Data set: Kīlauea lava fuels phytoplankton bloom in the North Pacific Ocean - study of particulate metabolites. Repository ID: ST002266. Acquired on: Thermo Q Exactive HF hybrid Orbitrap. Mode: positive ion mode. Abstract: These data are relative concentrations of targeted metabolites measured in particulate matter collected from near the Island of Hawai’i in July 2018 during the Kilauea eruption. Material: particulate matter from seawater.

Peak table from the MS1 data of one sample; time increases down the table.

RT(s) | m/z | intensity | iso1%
412 | 156.9906 | 2.2e5 | -
412 | 141.9834 | 5.1e4 | -
413 | 206.0828 | 6.9e4 | -
413 | 102.0416 | 6.7e4 | -
413 | 99.0141 | 4.9e4 | -
413 | 123.0459 | 1.7e5 | -
413 | 189.1022 | 6.7e4 | -
414 | 102.0425 | 5.2e4 | -
414 | 94.5462 | 1.2e5 | -
415 | 389.2778 | 5.7e4 | -
415 | 442.3277 | 1.5e5 | 29
415 | 469.3387 | 6.5e4 | 70
417 | 222.6010 | 5.9e4 | -
417 | 156.9907 | 2.3e5 | -
417 | 163.0754 | 2.1e5 | 12
417 | 340.2596 | 1.9e5 | 30
417 | 261.1098 | 1.0e5 | -
417 | 679.5119 | 7.6e4 | 33
418 | 233.1108 | 6.9e5 | 13
418 | 165.0482 | 1.4e5 | -
418 | 197.0202 | 5.0e4 | -
418 | 289.1911 | 1.1e5 | -
418 | 181.1223 | 5.1e4 | -
419 | 199.9879 | 9.8e5 | -
419 | 227.1278 | 5.1e4 | -
419 | 188.5634 | 2.2e5 | -
419 | 141.9835 | 5.1e4 | -
419 | 111.5222 | 5.3e4 | -
420 | 111.0206 | 5.2e5 | -
420 | 396.8017 | 3.1e5 | 48
420 | 155.9873 | 4.6e4 | -
420 | 95.0496 | 3.4e5 | -
420 | 313.1622 | 8.7e4 | -
421 | 192.0618 | 1.3e5 | -
421 | 308.2068 | 1.2e5 | -
421 | 291.1803 | 6.3e4 | -
421 | 158.0029 | 6.3e5 | -
421 | 156.9906 | 2.2e5 | -
421 | 166.9908 | 6.1e4 | -
422 | 111.0206 | 5.2e5 | -
422 | 95.0496 | 3.5e5 | -
422 | 413.2885 | 2.0e5 | 49
422 | 94.5460 | 1.4e5 | -
422 | 192.1383 | 1.9e5 | 15
422 | 102.0917 | 7.7e4 | -
423 | 124.5437 | 2.7e5 | -
423 | 199.9880 | 9.3e5 | -
423 | 102.0410 | 8.6e4 | -
423 | 343.1112 | 7.9e4 | -
423 | 222.6029 | 5.0e4 | -
424 | 188.5634 | 2.3e5 | 14
424 | 102.0273 | 8.1e4 | -
424 | 371.1967 | 5.8e4 | -
424 | 284.1856 | 5.0e4 | -
424 | 105.0339 | 5.0e4 | -
424 | 189.0910 | 4.6e4 | -
425 | 261.1098 | 2.2e5 | 17
425 | 156.9906 | 2.1e5 | -
425 | 239.1278 | 2.0e5 | 15
425 | 95.0496 | 3.3e5 | -
425 | 163.0754 | 2.2e5 | 13
425 | 111.5381 | 7.4e4 | -
425 | 158.0029 | 5.7e5 | -
425 | 111.0206 | 5.1e5 | -
425 | 190.9794 | 4.7e4 | -
426 | 246.2428 | 1.1e5 | -
426 | 377.2779 | 6.3e4 | -
427 | 456.2747 | 2.2e5 | 28
427 | 156.9906 | 2.0e5 | -
427 | 334.2594 | 1.7e5 | 32
427 | 94.5461 | 1.4e5 | -
427 | 95.0496 | 3.0e5 | -
427 | 317.1319 | 8.5e4 | -
427 | 157.1223 | 5.1e4 | -
428 | 111.0206 | 5.3e5 | -
428 | 102.0917 | 6.9e4 | -
428 | 94.5462 | 1.3e5 | -
428 | 197.0199 | 4.4e4 | -
429 | 158.0029 | 5.8e5 | -
429 | 188.5634 | 2.2e5 | -
429 | 181.0477 | 1.1e5 | -
429 | 274.9931 | 8.1e4 | -
429 | 343.1112 | 7.1e4 | -
429 | 141.9833 | 5.0e4 | -
429 | 344.2432 | 5.5e4 | -
430 | 95.0496 | 3.1e5 | -
430 | 307.1475 | 1.9e5 | 16
430 | 123.0459 | 2.0e5 | -
430 | 102.0277 | 8.1e4 | -
431 | 111.0206 | 5.2e5 | -
431 | 156.9906 | 2.1e5 | -
431 | 111.5222 | 5.3e4 | -
432 | 335.1424 | 7.4e5 | 16
432 | 196.1697 | 3.5e5 | 12
432 | 171.0057 | 2.1e5 | -
432 | 141.9833 | 4.8e4 | -
432 | 126.5423 | 4.4e4 | -
433 | 95.0496 | 3.0e5 | -
433 | 197.0201 | 4.4e4 | -
433 | 291.1149 | 4.7e4 | -
433 | 235.1329 | 6.8e4 | -
434 | 253.1434 | 2.8e5 | 15
434 | 453.3438 | 8.5e4 | 38
434 | 271.1540 | 7.4e4 | -
434 | 316.2119 | 6.3e4 | -
434 | 181.1222 | 5.8e4 | -
434 | 307.1475 | 2.0e5 | 15
434 | 469.8308 | 1.6e5 | 47
435 | 111.0205 | 4.9e5 | -
435 | 212.1645 | 3.8e5 | 12
435 | 230.1751 | 2.9e5 | 11
435 | 184.1696 | 4.4e4 | -
435 | 158.1540 | 3.0e5 | -
435 | 156.9906 | 2.1e5 | -
435 | 217.1435 | 5.0e4 | -
435 | 111.5411 | 3.3e5 | -
435 | 209.0597 | 5.7e4 | -
436 | 95.0496 | 2.9e5 | -
436 | 94.5460 | 1.2e5 | -
436 | 102.0917 | 8.1e4 | -
436 | 102.0274 | 7.9e4 | -
436 | 555.4120 | 1.3e5 | 41
436 | 124.0428 | 8.4e4 | -
436 | 278.2095 | 9.1e4 | 32
437 | 156.9907 | 2.0e5 | -
437 | 111.0206 | 5.1e5 | -
438 | 343.1273 | 8.1e4 | -
438 | 95.0496 | 2.6e5 | -
439 | 94.5463 | 1.3e5 | -
439 | 111.5221 | 4.8e4 | -
439 | 141.9834 | 4.7e4 | -
439 | 303.1357 | 1.1e5 | 17
440 | 95.0496 | 2.5e5 | -
440 | 200.0328 | 4.5e4 | -
440 | 111.0205 | 5.0e5 | -
440 | 188.5635 | 1.9e5 | -
440 | 263.1278 | 5.8e4 | -
440 | 183.9885 | 5.3e4 | -
441 | 342.2640 | 2.2e5 | 20
441 | 156.9907 | 2.2e5 | -
442 | 274.0896 | 5.9e4 | -
442 | 111.0206 | 4.7e5 | -
442 | 95.0496 | 3.0e5 | -
442 | 188.5634 | 2.5e5 | -
443 | 103.0376 | 9.5e4 | -
443 | 223.0637 | 6.5e4 | -
443 | 141.9835 | 5.2e4 | -
443 | 102.0917 | 8.2e4 | -
443 | 356.2796 | 6.0e4 | -
443 | 95.0496 | 3.2e5 | -
443 | 102.0272 | 7.0e4 | -
443 | 102.0428 | 4.5e4 | -
444 | 526.3729 | 5.6e4 | 64
444 | 171.0345 | 5.8e5 | -
444 | 222.6031 | 4.9e4 | -
444 | 216.1958 | 1.9e5 | 15
444 | 102.0410 | 9.4e4 | -
444 | 141.9832 | 5.3e4 | -
445 | 94.5460 | 1.6e5 | -
445 | 198.1854 | 5.9e4 | -
445 | 95.0496 | 3.2e5 | -
445 | 156.9907 | 2.2e5 | -
446 | 111.0206 | 5.1e5 | -
446 | 167.9986 | 1.6e5 | -
446 | 167.1430 | 6.5e4 | -
446 | 185.1536 | 5.4e4 | -
447 | 141.9834 | 5.4e4 | -
447 | 183.9885 | 5.3e4 | -
447 | 102.0259 | 6.9e4 | -
448 | 207.1381 | 5.0e4 | -
449 | 260.1133 | 1.3e5 | -
449 | 199.5656 | 7.8e4 | -
449 | 222.6011 | 6.1e4 | -
449 | 214.9862 | 4.4e4 | -
449 | 102.0917 | 6.5e4 | -
450 | 295.1504 | 9.3e4 | -
450 | 290.1943 | 5.0e4 | -
450 | 220.0788 | 1.1e5 | -
450 | 149.0234 | 6.3e5 | 7
450 | 94.5460 | 1.5e5 | -
450 | 190.0499 | 7.5e4 | -
451 | 223.0965 | 1.3e5 | 13
451 | 102.0917 | 7.4e4 | -
451 | 141.9835 | 4.6e4 | -
451 | 289.1910 | 2.6e5 | -
451 | 334.7515 | 1.7e5 | 37
451 | 668.4961 | 7.8e4 | 41
451 | 218.1571 | 5.4e4 | -
451 | 310.1489 | 5.0e4 | -
451 | 95.0496 | 2.8e5 | -
451 | 231.0588 | 1.0e5 | -
452 | 156.9907 | 2.1e5 | -
452 | 197.0200 | 5.4e4 | -
452 | 164.0669 | 7.1e5 | -
453 | 111.0206 | 5.2e5 | -
453 | 94.5466 | 1.3e5 | -
454 | 222.6018 | 6.1e4 | -
454 | 111.5222 | 5.4e4 | -
455 | 95.0496 | 2.8e5 | -
455 | 308.0278 | 6.7e4 | -
